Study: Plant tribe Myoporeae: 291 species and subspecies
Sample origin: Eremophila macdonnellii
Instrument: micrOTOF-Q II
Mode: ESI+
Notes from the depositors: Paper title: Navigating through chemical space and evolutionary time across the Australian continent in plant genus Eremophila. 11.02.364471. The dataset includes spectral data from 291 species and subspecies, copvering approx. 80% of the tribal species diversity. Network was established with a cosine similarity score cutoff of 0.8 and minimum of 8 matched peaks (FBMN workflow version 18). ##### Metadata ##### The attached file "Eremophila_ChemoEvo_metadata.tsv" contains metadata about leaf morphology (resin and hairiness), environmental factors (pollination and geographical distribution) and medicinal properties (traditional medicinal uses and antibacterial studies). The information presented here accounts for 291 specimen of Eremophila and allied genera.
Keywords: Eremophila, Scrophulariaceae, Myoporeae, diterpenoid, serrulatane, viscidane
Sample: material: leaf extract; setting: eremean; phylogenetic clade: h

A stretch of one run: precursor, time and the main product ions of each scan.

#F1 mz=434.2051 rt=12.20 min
MZ,I(rel)
151.0740,0.85
181.0858,0.52
189.0912,0.54
201.0904,0.25
203.1043,0.17
204.0783,0.14
207.1022,0.11
219.1018,1.00
220.1012,0.15
231.0998,0.27
233.1181,0.09
249.1150,0.22
261.1100,0.12
328.1284,0.15
329.1349,0.13
369.1688,0.12
381.1645,0.15
399.1857,0.10

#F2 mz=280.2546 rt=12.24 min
MZ,I(rel)
145.0616,0.21
159.0801,0.08
173.0562,0.07
187.0726,0.09
188.0825,1.00
189.0542,0.17
189.0872,0.30
198.0653,0.08
202.1044,0.06
203.0673,0.07
204.0786,0.81
205.0797,0.15
216.0787,0.09
218.0885,0.06
219.1022,0.60
220.1072,0.11
231.0988,0.59
232.1009,0.09

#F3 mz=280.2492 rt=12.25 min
MZ,I(rel)
145.0647,0.15
159.0819,0.13
173.0571,0.07
174.0674,0.06
175.0711,0.08
187.0762,0.15
188.0848,0.84
189.0502,0.16
189.0877,0.26
202.0983,0.08
204.0762,1.00
205.0847,0.09
216.0788,0.14
218.1238,0.08
219.1027,0.84
220.1154,0.15
231.0993,0.70
232.1036,0.17

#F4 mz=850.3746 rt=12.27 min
MZ,I(rel)
219.0992,0.15
249.1115,0.42
250.1133,0.09
279.1227,1.00
280.1261,0.16
281.1194,0.03
328.1315,0.04
381.1664,0.05
399.1781,0.49
400.1873,0.16
417.1901,0.75
417.3239,0.04
418.1975,0.22
419.1954,0.04
419.2569,0.04
434.2197,0.13
435.2302,0.08
599.6651,0.03

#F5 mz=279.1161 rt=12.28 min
MZ,I(rel)
145.0662,0.14
159.0795,0.08
173.0617,0.05
187.0741,0.07
188.0821,1.00
188.1676,0.05
189.0507,0.12
189.0851,0.17
198.0702,0.05
201.0526,0.05
204.0770,0.63
205.0810,0.07
216.0789,0.07
218.0859,0.07
219.1009,0.63
220.1083,0.09
231.1019,0.64
232.1062,0.08

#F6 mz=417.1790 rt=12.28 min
MZ,I(rel)
151.0746,1.00
181.0863,0.68
189.0890,0.76
190.0932,0.14
201.0902,0.31
203.1088,0.18
204.0785,0.25
219.1021,0.66
231.1018,0.34
233.1158,0.13
249.1124,0.17
261.1101,0.16
328.1301,0.63
329.1341,0.27
350.1541,0.19
354.1418,0.13
369.1602,0.14
381.1701,0.23

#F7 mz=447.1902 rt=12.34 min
MZ,I(rel)
81.0342,0.10
181.0852,0.60
182.0869,0.08
188.0803,0.07
204.0795,0.16
207.0983,0.08
219.0999,1.00
220.1026,0.21
231.1013,0.33
233.1168,0.10
249.1087,0.15
261.1099,0.12
261.1536,0.07
279.1207,0.08
358.1350,0.31
380.1653,0.09
411.1825,0.15
412.1790,0.07

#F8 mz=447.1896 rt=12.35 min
MZ,I(rel)
81.0328,0.06
181.0866,0.60
182.0907,0.07
204.0783,0.22
205.0844,0.07
207.1039,0.06
219.1011,1.00
220.1034,0.13
231.1015,0.34
232.1039,0.07
233.1215,0.10
249.1118,0.10
261.1140,0.09
358.1422,0.21
359.1484,0.09
371.1453,0.07
380.1605,0.12
411.1795,0.10

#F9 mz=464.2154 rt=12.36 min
MZ,I(rel)
81.0325,0.09
181.0843,0.89
182.0890,0.09
204.0759,0.23
207.1013,0.09
219.1011,1.00
220.1057,0.16
221.1133,0.10
231.0969,0.27
233.1209,0.13
249.1111,0.26
261.1097,0.12
279.1187,0.16
358.1375,0.15
359.1521,0.08
399.1773,0.09
411.1766,0.18
429.1903,0.10

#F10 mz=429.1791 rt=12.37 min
MZ,I(rel)
178.0642,0.12
181.0854,1.00
182.0910,0.15
219.1017,0.30
221.0849,0.12
231.1005,0.40
233.1225,0.12
261.1102,0.15
328.1303,0.21
358.1394,0.39
359.1464,0.18
365.1359,0.24
368.1602,0.15
370.1703,0.13
380.1597,0.41
382.1370,0.12
384.1544,0.15
411.1815,0.25

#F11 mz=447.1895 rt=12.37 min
MZ,I(rel)
81.0345,0.06
166.0637,0.05
181.0853,0.64
182.0900,0.06
204.0776,0.22
205.0820,0.07
207.0988,0.07
219.1006,1.00
220.1050,0.13
231.1014,0.32
233.1146,0.11
249.1107,0.13
261.1114,0.12
358.1399,0.29
359.1443,0.09
368.1598,0.05
380.1611,0.13
411.1801,0.11

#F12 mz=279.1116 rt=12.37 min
MZ,I(rel)
145.0634,0.09
159.0821,0.06
173.0609,0.07
181.0822,0.05
187.1048,0.05
188.0829,0.73
189.0577,0.13
189.0814,0.14
198.0966,0.05
202.1008,0.07
203.0735,0.05
204.0772,1.00
205.0836,0.10
219.1026,0.50
220.1048,0.11
231.1010,0.34
232.1065,0.10
249.1144,0.05

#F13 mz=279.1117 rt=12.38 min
MZ,I(rel)
145.0649,0.10
159.0753,0.06
159.0983,0.05
173.0595,0.07
187.0707,0.06
188.0816,0.66
189.0571,0.11
189.0849,0.11
190.0978,0.07
202.0991,0.10
204.0777,1.00
205.0849,0.12
218.1001,0.05
219.1039,0.63
220.1047,0.10
231.0997,0.40
232.1000,0.05
249.1345,0.04

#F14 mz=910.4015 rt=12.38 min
MZ,I(rel)
181.0855,0.02
219.0996,0.12
220.1024,0.01
249.1117,0.08
261.1158,0.02
279.1215,1.00
280.1268,0.13
281.1260,0.01
358.1357,0.02
411.1776,0.03
429.1905,0.51
430.1915,0.15
431.1949,0.03
447.2007,0.89
448.2049,0.19
449.2086,0.04
464.2260,0.12
465.2362,0.02

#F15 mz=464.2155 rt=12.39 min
MZ,I(rel)
81.0329,0.09
181.0858,0.72
182.0926,0.08
204.0775,0.14
205.0845,0.06
207.1007,0.08
219.1014,1.00
220.1025,0.15
231.1007,0.21
233.1155,0.21
249.1134,0.19
261.1109,0.19
279.1218,0.09
358.1385,0.07
380.1573,0.06
399.1784,0.07
411.1763,0.10
429.1870,0.06

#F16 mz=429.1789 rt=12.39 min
MZ,I(rel)
166.0623,0.16
181.0863,1.00
209.0845,0.11
219.1008,0.41
221.0797,0.14
231.1015,0.37
233.1176,0.15
328.1272,0.38
329.1334,0.11
344.1233,0.20
358.1404,0.38
359.1472,0.21
365.1379,0.27
368.1576,0.20
380.1595,0.49
381.1546,0.19
384.1538,0.13
411.1772,0.27

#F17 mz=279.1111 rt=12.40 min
MZ,I(rel)
145.0646,0.10
173.0562,0.07
181.0833,0.05
187.0791,0.05
188.0826,0.64
189.0527,0.26
189.0940,0.15
190.0596,0.04
201.0612,0.04
202.0962,0.09
204.0773,1.00
205.0805,0.13
218.0922,0.07
219.1007,0.50
220.1052,0.07
231.1009,0.37
232.1056,0.07
233.1135,0.06

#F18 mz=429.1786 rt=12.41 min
MZ,I(rel)
166.0624,0.21
181.0850,1.00
182.0892,0.15
209.0803,0.19
219.1003,0.53
221.0785,0.19
231.1017,0.36
233.1174,0.17
328.1305,0.39
344.1218,0.23
358.1396,0.41
359.1456,0.33
365.1370,0.28
368.1572,0.26
371.1494,0.17
380.1615,0.46
381.1495,0.14
411.1786,0.31

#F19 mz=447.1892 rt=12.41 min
MZ,I(rel)
181.0859,0.75
182.0894,0.08
204.0780,0.23
205.0834,0.06
207.1007,0.06
219.1012,1.00
220.1037,0.14
231.1011,0.33
232.1050,0.06
233.1161,0.12
249.1107,0.11
261.1114,0.13
343.1161,0.06
358.1396,0.54
359.1452,0.15
371.1485,0.07
380.1602,0.14
411.1772,0.13

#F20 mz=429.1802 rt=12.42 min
MZ,I(rel)
166.0617,0.16
181.0859,1.00
182.0885,0.15
219.1010,0.49
221.0814,0.16
231.1007,0.35
261.1119,0.16
328.1304,0.42
344.1226,0.20
358.1407,0.40
359.1463,0.34
365.1359,0.34
368.1604,0.19
371.1439,0.17
380.1616,0.38
381.1541,0.20
396.1530,0.14
411.1783,0.27

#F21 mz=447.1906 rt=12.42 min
MZ,I(rel)
81.0330,0.06
181.0859,0.74
182.0888,0.08
202.0994,0.06
204.0779,0.22
205.0834,0.07
219.1015,1.00
220.1053,0.12
231.1016,0.35
233.1171,0.12
249.1109,0.11
261.1120,0.12
343.1169,0.07
358.1402,0.54
359.1449,0.15
371.1459,0.08
380.1607,0.13
411.1787,0.13

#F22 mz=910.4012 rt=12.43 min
MZ,I(rel)
181.0877,0.02
219.1019,0.12
249.1128,0.09
261.1143,0.03
279.1217,1.00
280.1253,0.18
281.1277,0.02
358.1422,0.04
411.1817,0.03
429.1912,0.58
430.1959,0.13
431.1946,0.01
447.2009,0.95
448.2049,0.21
449.2053,0.04
464.2272,0.09
465.2281,0.02
689.2803,0.02

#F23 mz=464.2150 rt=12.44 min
MZ,I(rel)
81.0343,0.07
181.0858,0.81
182.0869,0.11
204.0792,0.12
205.0841,0.09
207.1046,0.08
219.1018,1.00
220.1056,0.13
231.1020,0.26
233.1184,0.19
249.1128,0.18
261.1145,0.12
279.1196,0.10
358.1454,0.07
380.1629,0.06
399.1776,0.09
411.1780,0.10
429.1987,0.06

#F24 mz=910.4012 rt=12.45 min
MZ,I(rel)
219.1026,0.11
220.1046,0.02
231.1018,0.03
249.1128,0.08
250.1152,0.02
261.1097,0.02
279.1220,1.00
280.1277,0.14
358.1389,0.03
411.1934,0.02
429.1888,0.49
430.1938,0.13
431.1960,0.03
447.1983,0.98
448.2021,0.27
449.2000,0.04
464.2281,0.09
465.2268,0.02

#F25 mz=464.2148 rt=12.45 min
MZ,I(rel)
181.0860,0.56
182.0882,0.08
204.0779,0.10
205.0850,0.08
207.1032,0.07
219.1018,1.00
220.1052,0.09
231.1013,0.15
233.1171,0.13
249.1112,0.20
261.1126,0.09
279.1218,0.09
358.1400,0.10
359.1505,0.05
368.1519,0.06
380.1528,0.08
399.1807,0.06
411.1860,0.15

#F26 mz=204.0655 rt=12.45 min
MZ,I(rel)
66.0627,0.07
75.0286,0.07
115.0547,0.08
129.0359,0.20
129.0820,0.06
130.0428,0.07
143.0486,0.12
146.0375,0.15
147.0409,0.05
157.0269,1.00
158.0333,0.05
159.0424,0.14
159.0682,0.08
161.0576,0.26
171.0494,0.06
176.0910,0.06
189.0564,0.38
190.0617,0.11

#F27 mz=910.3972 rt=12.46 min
MZ,I(rel)
181.0826,0.03
219.1020,0.10
249.1135,0.09
261.1133,0.02
279.1212,1.00
280.1258,0.12
281.1233,0.02
358.1428,0.03
359.1472,0.02
411.1809,0.03
429.1883,0.59
430.1929,0.17
431.1895,0.02
447.2002,0.97
448.2030,0.24
449.2054,0.05
464.2229,0.10
465.2261,0.03

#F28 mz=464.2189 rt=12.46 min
MZ,I(rel)
81.0344,0.07
181.0854,0.54
182.0893,0.08
204.0757,0.19
207.0998,0.07
219.1009,1.00
220.1052,0.14
231.1037,0.23
233.1181,0.16
249.1118,0.23
261.1101,0.13
279.1201,0.13
358.1430,0.08
359.1413,0.06
380.1640,0.06
399.1787,0.09
411.1773,0.14
429.1913,0.08

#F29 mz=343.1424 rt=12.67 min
MZ,I(rel)
69.0690,0.21
83.0861,0.24
95.0846,0.58
173.0635,0.22
187.0743,0.20
195.0787,0.27
199.0742,0.36
201.0548,0.34
213.0557,0.20
213.0973,0.35
215.0715,0.60
227.0708,0.22
241.0888,0.23
251.1411,1.00
279.1343,0.30
280.1424,0.20
297.1453,0.49
325.1430,0.73

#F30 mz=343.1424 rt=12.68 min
MZ,I(rel)
69.0689,0.37
95.0853,0.85
185.0958,0.25
187.0749,0.30
195.0823,0.27
199.0762,0.44
201.0546,0.33
209.0942,0.34
213.0911,0.74
215.0690,0.88
227.0696,0.36
241.0882,0.55
243.0634,0.33
251.1423,1.00
279.1403,0.37
297.1513,0.73
325.1406,0.77
326.1421,0.36

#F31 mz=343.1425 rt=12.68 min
MZ,I(rel)
69.0692,0.29
83.0852,0.20
95.0854,1.00
173.0612,0.18
187.0753,0.24
195.0834,0.25
199.0754,0.29
201.0534,0.28
213.0897,0.59
215.0671,0.91
227.0720,0.20
241.0862,0.40
243.0618,0.19
251.1409,0.78
252.1481,0.18
279.1363,0.45
297.1480,0.47
325.1418,0.58

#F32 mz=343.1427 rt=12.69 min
MZ,I(rel)
69.0690,0.28
95.0858,1.00
173.0592,0.21
185.0932,0.20
195.0780,0.26
199.0752,0.25
201.0540,0.34
213.0560,0.17
213.0896,0.63
215.0699,0.92
227.0674,0.23
227.1024,0.17
241.0880,0.41
243.0642,0.27
251.1404,0.75
279.1354,0.36
297.1454,0.42
325.1412,0.64

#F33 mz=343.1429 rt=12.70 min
MZ,I(rel)
69.0696,0.38
83.0845,0.17
95.0858,1.00
173.0586,0.23
185.0947,0.18
195.0773,0.22
199.0755,0.33
201.0548,0.33
209.0970,0.19
213.0907,0.58
215.0689,0.79
227.0680,0.31
241.0844,0.51
243.0695,0.25
251.1416,0.66
279.1390,0.28
297.1446,0.60
325.1448,0.61

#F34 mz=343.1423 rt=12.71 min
MZ,I(rel)
69.0689,0.27
83.0836,0.22
95.0854,1.00
185.0962,0.21
195.0812,0.27
199.0741,0.27
201.0528,0.27
209.0947,0.23
213.0886,0.59
215.0694,0.69
227.0706,0.25
227.0987,0.21
241.0844,0.40
243.0654,0.29
251.1424,0.61
279.1362,0.28
297.1462,0.46
325.1414,0.70

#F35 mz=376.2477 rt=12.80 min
MZ,I(rel)
66.9810,0.32
209.1242,0.41
218.1357,0.17
275.1803,0.20
292.1988,0.62
293.1886,0.66
294.1856,0.18
302.1813,1.00
303.1896,0.15
358.2386,0.23
359.2571,0.16

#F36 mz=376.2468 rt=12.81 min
MZ,I(rel)
190.1293,0.09
193.1218,0.08
208.1414,0.11
208.1871,0.07
209.1326,0.34
218.1219,0.12
275.1762,0.12
292.1962,0.48
293.1886,0.49
293.3230,0.07
294.2014,0.18
302.1858,1.00
303.1865,0.37
348.3351,0.07
349.3132,0.11
358.2357,0.24
358.3278,0.09
359.2556,0.09

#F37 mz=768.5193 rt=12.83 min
MZ,I(rel)
376.2589,1.00
377.2610,0.22
378.2814,0.04
393.2865,0.52
394.2807,0.23
395.2685,0.03
654.0038,0.03

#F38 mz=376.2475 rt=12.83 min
MZ,I(rel)
126.0526,0.05
208.1401,0.08
209.1259,0.36
210.1288,0.08
218.1312,0.10
219.1143,0.05
275.1697,0.19
292.2003,0.68
293.1886,0.56
293.2928,0.04
294.1853,0.17
294.2325,0.08
302.1844,1.00
303.1906,0.14
304.1755,0.05
348.2716,0.04
358.2429,0.16
359.2519,0.06

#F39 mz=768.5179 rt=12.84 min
MZ,I(rel)
318.9312,0.01
376.2571,1.00
377.2657,0.19
378.2792,0.02
393.2845,0.53
394.2878,0.18
395.3012,0.04
526.5387,0.01
572.4077,0.02

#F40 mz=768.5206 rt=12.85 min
MZ,I(rel)
375.9543,0.02
376.2574,1.00
376.4100,0.02
377.2607,0.22
377.4064,0.01
378.2609,0.03
393.2832,0.88
393.4181,0.02
394.2835,0.22
395.2751,0.03
658.2063,0.02

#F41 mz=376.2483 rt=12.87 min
MZ,I(rel)
57.0677,0.05
209.1296,0.37
210.1242,0.07
218.1263,0.08
219.1141,0.09
274.1918,0.05
275.1716,0.15
292.1998,0.77
293.1847,0.68
294.1855,0.21
302.1855,1.00
303.1912,0.18
358.2441,0.15
359.2425,0.05

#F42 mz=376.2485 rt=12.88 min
MZ,I(rel)
125.0751,0.06
209.1294,0.36
210.1241,0.06
218.1238,0.07
218.1785,0.04
219.1135,0.05
275.1745,0.17
276.1939,0.04
292.2029,0.78
293.1896,0.66
294.1886,0.15
302.1838,1.00
303.1886,0.21
304.2262,0.04
358.2471,0.13

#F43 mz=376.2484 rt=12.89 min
MZ,I(rel)
57.0697,0.04
126.0541,0.05
208.1475,0.06
209.1275,0.45
210.1295,0.05
218.1252,0.08
219.1154,0.05
274.1935,0.06
275.1719,0.12
292.2001,0.72
293.1904,0.68
294.1913,0.10
302.1840,1.00
303.1878,0.16
358.2519,0.09
359.2457,0.05

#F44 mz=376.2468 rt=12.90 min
MZ,I(rel)
57.0707,0.07
125.0676,0.07
126.0546,0.04
208.1462,0.04
209.1300,0.38
210.1241,0.04
218.1271,0.13
219.1092,0.06
275.1733,0.12
292.2021,0.74
292.2890,0.06
293.0265,0.04
293.1828,0.82
294.1866,0.17
302.1849,1.00
303.1875,0.24
358.2410,0.20
359.2315,0.05

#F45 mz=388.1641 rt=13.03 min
MZ,I(rel)
135.0433,1.00
145.0639,0.13
151.0775,0.72
152.0765,0.14
161.0570,0.20
173.0576,0.87
174.0648,0.15
177.0893,0.17
185.0573,0.27
187.0755,0.17
188.0826,0.14
189.0906,0.55
201.0900,0.26
203.0683,0.26
203.1020,0.24
231.0990,0.20
305.1129,0.14
324.1238,0.19

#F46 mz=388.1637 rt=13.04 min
MZ,I(rel)
102.0025,0.10
135.0439,1.00
151.0408,0.09
151.0753,0.55
161.0606,0.10
173.0584,0.64
174.0649,0.14
177.0929,0.19
185.0579,0.21
187.0750,0.13
189.0888,0.46
201.0931,0.12
203.0671,0.16
203.1074,0.18
233.0773,0.10
283.0943,0.11
323.1321,0.21
335.1180,0.11

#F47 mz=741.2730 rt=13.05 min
MZ,I(rel)
135.0445,0.21
151.0760,0.19
173.0596,0.33
185.0609,0.11
189.0927,0.25
201.0883,0.24
203.0704,0.49
219.1028,0.24
231.0978,0.22
233.0819,1.00
234.0832,0.13
249.1129,0.40
282.0929,0.11
283.0930,0.12
323.1236,0.11
335.1302,0.32
353.1374,0.94
354.1380,0.24

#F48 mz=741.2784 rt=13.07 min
MZ,I(rel)
135.0456,0.31
151.0741,0.10
173.0609,0.33
189.0930,0.26
201.0916,0.11
203.0696,0.46
204.0679,0.13
219.0998,0.25
231.0993,0.18
233.0817,1.00
234.0800,0.15
249.1080,0.33
250.1137,0.13
283.1041,0.11
323.1422,0.12
335.1267,0.29
353.1358,0.76
354.1412,0.17

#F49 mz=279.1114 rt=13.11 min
MZ,I(rel)
145.0674,0.14
159.0789,0.06
173.0657,0.07
187.0754,0.07
188.0828,1.00
189.0870,0.30
198.0659,0.07
201.0546,0.07
202.1185,0.04
204.0774,0.89
205.0775,0.11
215.0876,0.05
218.1019,0.06
219.1040,0.83
220.1044,0.14
231.0997,0.77
232.1065,0.13
249.1130,0.06

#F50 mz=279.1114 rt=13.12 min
MZ,I(rel)
145.0624,0.13
159.0809,0.11
173.0611,0.07
187.0766,0.05
188.0836,1.00
189.0578,0.14
189.0887,0.20
198.0666,0.05
201.0496,0.06
202.0976,0.09
203.0708,0.06
204.0784,0.86
205.0801,0.12
218.0948,0.06
219.1015,0.84
220.1044,0.12
231.1003,0.75
232.1019,0.15

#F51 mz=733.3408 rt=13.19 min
MZ,I(rel)
135.0419,0.15
173.0603,0.15
191.0689,0.36
203.0728,0.21
205.0819,0.37
219.0995,0.27
233.0859,0.28
249.1154,0.09
259.1323,0.72
260.1328,0.17
279.1216,0.51
280.1242,0.14
297.1786,0.20
315.1962,1.00
316.1971,0.16
383.1500,0.41
401.1512,0.14
715.3562,0.14

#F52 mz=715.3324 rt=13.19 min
MZ,I(rel)
135.0463,0.05
203.0694,0.08
233.0849,0.09
233.1233,0.07
259.1322,0.10
297.1781,0.13
315.1928,1.00
316.1952,0.11
317.1906,0.05
697.3190,0.06

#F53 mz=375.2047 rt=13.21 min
MZ,I(rel)
67.0535,0.28
83.0494,0.75
95.0500,1.00
96.0488,0.10
119.0865,0.10
133.1006,0.12
135.0786,0.10
173.1264,0.14
175.1469,0.22
191.1434,0.19
201.1265,0.57
202.1355,0.09
209.1320,0.16
255.1850,0.10
269.2035,0.11
297.1868,0.11
315.1908,0.22
316.1917,0.12

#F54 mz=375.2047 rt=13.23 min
MZ,I(rel)
67.0525,0.30
83.0491,0.84
95.0499,1.00
95.0848,0.19
113.0967,0.38
119.0857,0.10
133.0999,0.13
163.1552,0.11
175.1473,0.14
191.1499,0.22
201.1263,0.65
229.1206,0.09
233.1524,0.10
297.1832,0.18
302.1877,0.13
315.1975,0.28
316.2026,0.12
333.2007,0.11

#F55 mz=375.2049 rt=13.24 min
MZ,I(rel)
67.0549,0.12
83.0482,0.60
95.0490,1.00
95.0848,0.07
113.0991,0.13
119.0857,0.08
147.0798,0.07
173.1369,0.07
175.1459,0.08
177.1256,0.08
191.1418,0.21
201.1270,0.48
202.1323,0.11
233.1525,0.07
241.1916,0.07
297.1870,0.12
315.1949,0.28
333.2136,0.06

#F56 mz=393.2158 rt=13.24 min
MZ,I(rel)
83.0483,0.20
95.0486,0.78
119.0853,0.27
133.1021,0.42
173.1310,0.17
175.1470,0.44
191.1438,0.75
192.1482,0.19
201.1264,0.64
209.1554,0.20
219.1355,0.77
237.1452,0.17
251.1670,0.17
255.1615,0.27
297.1719,0.52
315.1966,0.18
376.2584,1.00
377.2630,0.20

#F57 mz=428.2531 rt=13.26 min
MZ,I(rel)
95.0488,0.53
113.0964,0.47
133.1003,0.26
165.0536,0.46
175.1458,0.33
181.0878,0.35
191.1421,0.54
201.1258,1.00
203.0700,0.57
215.0700,0.29
219.0996,0.44
219.1374,0.61
237.1449,0.32
269.1880,0.29
297.1722,0.73
315.1961,0.56
333.2059,0.24
375.2126,0.52

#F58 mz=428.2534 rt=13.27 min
MZ,I(rel)
95.0495,0.76
113.0955,0.60
165.0527,0.84
175.1464,0.40
181.0848,0.62
191.1424,0.75
201.1291,1.00
203.0689,0.82
215.0696,0.38
219.1012,0.53
219.1336,0.70
231.1390,0.25
237.1500,0.37
297.1705,0.82
315.1925,0.26
333.2060,0.25
342.1115,0.43
375.2138,0.36

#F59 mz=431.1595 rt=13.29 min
MZ,I(rel)
81.0323,0.18
165.0554,1.00
166.0566,0.19
181.0856,0.64
187.0753,0.16
203.0701,0.89
204.0762,0.41
205.0811,0.13
207.1066,0.12
215.0694,0.38
217.0850,0.19
219.1014,0.57
231.1006,0.20
233.0828,0.13
342.1091,0.58
343.1162,0.15
364.1308,0.21
395.1466,0.20

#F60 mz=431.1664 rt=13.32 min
MZ,I(rel)
165.0564,0.71
166.0568,0.21
175.0746,0.23
181.0884,0.62
203.0710,1.00
204.0760,0.29
205.0798,0.16
207.1016,0.14
215.0717,0.30
217.0917,0.16
219.1006,0.66
220.1117,0.16
231.0989,0.34
233.0781,0.16
249.1135,0.16
342.1088,0.30
355.1107,0.19
364.1463,0.17

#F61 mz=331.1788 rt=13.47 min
MZ,I(rel)
69.0681,0.14
83.0869,0.28
109.1007,0.34
197.0930,0.13
205.0893,0.26
211.1151,0.21
215.0703,0.16
217.0835,0.19
225.0897,0.22
229.0845,0.46
231.1008,0.15
243.0991,0.28
248.1005,0.14
257.1105,0.22
261.1124,0.18
298.1526,0.12
313.1819,1.00
314.1754,0.18

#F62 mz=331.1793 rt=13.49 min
MZ,I(rel)
67.0541,0.20
69.0688,0.21
83.0880,0.33
95.0832,0.18
109.1012,0.64
205.0844,0.38
211.1134,0.20
217.0880,0.31
225.0864,0.18
228.0772,0.22
229.0866,0.40
230.0909,0.25
231.1059,0.18
239.1020,0.22
243.1023,0.48
261.1107,0.41
313.1772,1.00
314.1839,0.41

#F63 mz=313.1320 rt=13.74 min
MZ,I(rel)
69.0694,0.22
83.0146,0.19
95.0839,0.20
159.0420,0.20
173.0607,0.32
203.0696,0.12
213.0566,0.32
217.0477,1.00
218.0528,0.14
225.0902,0.10
227.0717,0.18
229.0787,0.19
231.0654,0.28
239.0707,0.14
243.0643,0.19
245.0829,0.10
253.1233,0.21
257.0833,0.27

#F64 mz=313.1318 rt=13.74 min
MZ,I(rel)
69.0692,0.24
83.0118,0.26
95.0861,0.24
159.0452,0.15
173.0600,0.35
197.0615,0.11
203.0697,0.11
213.0523,0.21
217.0488,1.00
218.0544,0.14
227.0736,0.21
229.0789,0.12
231.0661,0.32
239.0695,0.26
243.0639,0.30
253.1179,0.20
257.0807,0.38
295.1339,0.14

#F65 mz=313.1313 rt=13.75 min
MZ,I(rel)
69.0689,0.26
83.0118,0.22
95.0857,0.22
159.0434,0.20
173.0583,0.37
203.0688,0.13
213.0537,0.25
215.0692,0.11
217.0495,1.00
218.0529,0.11
227.0757,0.15
231.0645,0.36
239.0722,0.17
243.0639,0.24
245.0765,0.10
253.1207,0.17
257.0832,0.25
295.1291,0.15

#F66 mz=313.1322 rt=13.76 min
MZ,I(rel)
69.0700,0.37
83.0131,0.20
95.0856,0.29
159.0439,0.24
173.0591,0.29
211.0727,0.11
213.0558,0.28
217.0487,1.00
218.0535,0.14
227.0687,0.18
229.0795,0.12
231.0649,0.36
239.0719,0.17
243.0641,0.34
245.0774,0.13
253.1198,0.26
257.0804,0.30
295.1272,0.13

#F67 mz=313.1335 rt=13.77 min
MZ,I(rel)
69.0707,0.27
83.0128,0.20
95.0859,0.24
159.0462,0.20
173.0594,0.31
203.0735,0.14
211.0770,0.11
213.0535,0.33
215.0672,0.10
217.0500,1.00
218.0532,0.15
227.0699,0.19
231.0656,0.32
239.0672,0.19
243.0653,0.26
253.1211,0.16
257.0811,0.26
295.1315,0.12

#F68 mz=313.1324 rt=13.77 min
MZ,I(rel)
69.0701,0.29
83.0134,0.13
95.0852,0.29
159.0441,0.15
173.0605,0.30
203.0694,0.15
213.0558,0.20
217.0503,1.00
218.0533,0.12
227.0698,0.19
229.0510,0.09
229.0844,0.10
231.0648,0.28
239.0712,0.18
243.0642,0.22
253.1262,0.10
257.0804,0.31
295.1305,0.14

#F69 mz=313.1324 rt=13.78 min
MZ,I(rel)
69.0699,0.31
83.0127,0.22
95.0860,0.24
159.0432,0.14
173.0604,0.38
213.0537,0.32
217.0498,1.00
218.0575,0.16
219.0649,0.10
227.0718,0.13
229.0497,0.12
229.0786,0.11
231.0643,0.33
239.0707,0.22
243.0641,0.29
253.1223,0.23
257.0801,0.39
295.1358,0.14

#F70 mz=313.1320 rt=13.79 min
MZ,I(rel)
69.0693,0.34
83.0112,0.19
95.0850,0.23
159.0457,0.17
173.0592,0.33
203.0732,0.14
211.0761,0.10
213.0565,0.19
217.0489,1.00
218.0517,0.16
227.0708,0.18
231.0648,0.41
239.0699,0.23
243.0640,0.31
245.0836,0.09
253.1236,0.18
257.0790,0.31
295.1335,0.15

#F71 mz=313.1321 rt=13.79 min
MZ,I(rel)
69.0704,0.27
83.0111,0.12
95.0870,0.20
159.0455,0.16
173.0604,0.32
211.0747,0.11
213.0558,0.21
217.0494,1.00
218.0514,0.13
219.0681,0.09
227.0744,0.13
229.0518,0.09
231.0645,0.34
239.0680,0.19
243.0635,0.22
253.1204,0.18
257.0796,0.24
295.1316,0.12

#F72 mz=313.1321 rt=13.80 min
MZ,I(rel)
69.0699,0.24
83.0129,0.18
95.0851,0.25
159.0425,0.18
173.0605,0.35
203.0715,0.10
213.0540,0.29
215.0660,0.09
217.0502,1.00
218.0554,0.11
227.0709,0.18
231.0658,0.39
239.0705,0.17
243.0637,0.32
245.0744,0.10
253.1186,0.23
257.0803,0.36
295.1374,0.12

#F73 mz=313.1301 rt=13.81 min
MZ,I(rel)
69.0698,0.44
83.0113,0.28
95.0850,0.26
159.0446,0.19
173.0598,0.36
185.0576,0.10
213.0523,0.32
215.0707,0.09
217.0496,1.00
218.0546,0.10
227.0704,0.18
229.0825,0.12
231.0614,0.35
239.0698,0.20
243.0659,0.21
253.1235,0.16
257.0804,0.29
295.1312,0.14

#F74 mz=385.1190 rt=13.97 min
MZ,I(rel)
135.0432,1.00
136.0485,0.15
143.0451,0.20
145.0637,0.24
165.0530,0.66
173.0599,0.95
174.0662,0.18
185.0606,0.28
187.0782,0.12
203.0719,0.52
215.0725,0.39
217.0831,0.16
245.0868,0.13
291.1044,0.15
296.0686,0.29
297.0864,0.13
307.0938,0.14
337.1021,0.20
